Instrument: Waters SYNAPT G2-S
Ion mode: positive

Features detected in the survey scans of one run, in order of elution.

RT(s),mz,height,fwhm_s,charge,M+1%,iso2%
93,409.206,2.4e3,5,-,-,-
93,223.108,2.3e3,9,-,-,-
93,104.052,2.2e3,3,-,-,-
93,474.259,1.4e3,5,-,-,-
93,264.086,8.6e2,8,-,-,-
93,234.078,8.3e2,16,-,-,-
94,292.085,3.3e3,5,-,-,-
94,238.107,3.0e3,6,-,-,-
94,315.155,2.9e3,4,-,-,-
94,168.065,2.4e3,5,-,-,-
94,197.129,2.2e3,8,-,-,-
94,176.107,1.5e3,9,-,-,-
94,299.172,1.3e3,6,-,-,-
94,227.090,1.1e3,8,-,-,-
95,299.161,7.3e3,5,-,-,-
95,195.113,4.9e3,7,-,-,-
95,245.150,4.4e3,4,-,-,-
95,140.107,4.3e3,7,-,-,-
95,224.128,3.6e3,5,-,-,-
95,269.113,1.8e3,4,-,-,-
95,333.148,1.7e3,9,-,-,-
95,193.133,1.4e3,8,-,-,-
95,262.118,1.2e3,5,-,-,-
95,266.139,1.2e3,10,-,-,-
95,321.143,9.5e2,10,-,-,-
96,502.008,5.4e3,6,-,-,-
96,286.140,5.0e3,6,-,-,-
96,132.102,4.8e3,7,-,-,-
96,502.259,4.3e3,5,-,-,-
96,251.102,3.6e3,6,-,-,-
96,609.087,3.3e3,4,-,-,-
96,681.355,2.9e3,5,-,-,-
96,186.113,2.8e3,6,-,-,-
96,335.167,2.7e3,8,-,-,-
96,277.156,2.6e3,6,-,-,-
96,208.060,2.3e3,7,-,-,-
96,173.128,2.0e3,9,-,-,-
96,164.107,1.8e3,6,-,-,-
96,169.050,1.8e3,10,-,-,-
96,171.113,1.7e3,7,-,-,-
96,306.144,1.2e3,16,-,-,-
96,206.082,1.1e3,21,-,-,-
96,341.171,9.5e2,9,-,-,-
96,302.102,9.1e2,7,-,-,-
96,246.078,7.5e2,15,-,-,-
96,239.103,6.3e2,7,-,-,-
97,146.060,8.2e3,5,-,-,-
97,179.070,5.4e3,7,-,-,-
97,236.092,5.2e3,7,-,-,-
97,261.145,4.7e3,9,-,-,-
97,206.118,4.4e3,5,-,-,-
97,213.123,4.3e3,5,-,-,-
97,197.092,2.7e3,4,-,-,-
97,223.144,2.4e3,8,-,-,-
97,197.081,1.9e3,12,-,-,-
97,277.118,1.7e3,9,-,-,-
97,181.133,1.1e3,6,-,-,-
97,122.027,1.1e3,14,-,-,-
99,151.039,4.4e3,7,-,-,-
99,130.050,3.5e3,8,-,-,-
99,313.139,3.5e3,6,-,-,-
99,125.096,2.2e3,5,-,-,-
99,318.166,2.2e3,6,-,-,-
99,282.149,1.7e3,7,-,-,-
99,263.102,1.3e3,13,-,-,-
99,257.094,1.2e3,7,-,-,-
99,357.165,1.1e3,11,-,-,-
99,255.085,7.8e2,10,-,-,-
100,281.149,6.5e3,5,-,-,-
100,265.118,6.3e3,5,-,-,-
100,357.211,4.5e3,7,-,-,-
100,239.139,4.3e3,5,-,-,-
100,155.070,4.1e3,5,-,-,-
100,148.112,4.0e3,9,-,-,-
100,176.071,2.7e3,5,-,-,-
100,211.144,2.4e3,6,-,-,-
100,359.131,2.4e3,5,-,-,-
100,219.113,2.2e3,12,-,-,-
100,123.044,2.0e3,8,-,-,-
101,214.144,7.9e3,10,-,-,-
101,235.108,7.2e3,4,-,-,-
101,196.097,6.3e3,4,-,-,-
101,166.086,4.0e3,8,-,-,-
101,722.331,3.4e3,3,-,-,-
101,152.071,3.3e3,5,-,-,-
101,502.251,2.8e3,4,-,-,-
101,210.074,2.6e3,5,-,-,-
101,110.060,2.5e3,4,-,-,-
101,168.102,2.1e3,4,-,-,-
101,310.212,1.8e3,5,-,-,-
101,170.081,9.3e2,7,-,-,-
101,202.086,9.1e2,5,-,-,-
101,334.176,6.3e2,5,-,-,-
102,447.091,6.5e3,3,-,-,-
102,245.159,5.9e3,3,-,-,-
102,283.111,4.9e3,5,-,-,-
102,271.060,4.2e3,5,-,-,-
102,226.144,3.2e3,3,-,-,-
102,183.113,3.2e3,3,-,-,-
102,623.123,3.1e3,3,-,-,-
